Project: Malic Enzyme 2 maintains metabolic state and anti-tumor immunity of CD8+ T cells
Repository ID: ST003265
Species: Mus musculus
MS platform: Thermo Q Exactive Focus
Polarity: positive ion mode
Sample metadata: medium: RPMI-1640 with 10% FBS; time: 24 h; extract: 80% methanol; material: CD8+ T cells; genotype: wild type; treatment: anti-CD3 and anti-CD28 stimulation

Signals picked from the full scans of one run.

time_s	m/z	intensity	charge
704	318.978	1.4e5	-
704	548.957	1.2e5	-
704	281.048	1.2e5	-
705	141.066	9.0e5	1
705	171.149	8.7e5	-
705	344.032	3.3e5	-
705	254.963	1.8e5	-
705	401.960	1.7e5	-
705	73.084	1.6e5	-
705	274.274	1.3e5	-
706	117.102	1.3e6	1
706	134.081	4.0e5	-
708	128.953	1.7e6	-
708	350.049	3.6e5	-
708	233.063	1.5e5	-
708	413.266	1.2e5	-
708	294.956	1.2e5	-
709	162.050	2.5e5	-
709	139.098	1.2e5	-
710	193.121	2.4e5	-
710	245.150	1.1e5	-
710	200.023	7.9e5	-
710	251.124	7.3e5	-
710	205.120	2.6e5	-
710	329.159	1.2e5	-
711	204.056	8.7e5	-
711	98.071	1.6e5	-
711	144.102	1.6e5	-
711	110.027	1.4e5	-
712	229.155	1.6e6	1
712	198.025	7.2e5	-
712	214.253	1.6e5	-
712	352.246	1.2e5	-
713	204.116	1.5e6	-
713	204.128	1.2e6	-
713	171.149	1.1e6	-
713	104.071	1.1e6	-
713	204.131	5.4e5	-
713	204.082	3.7e5	-
713	241.989	1.2e5	-
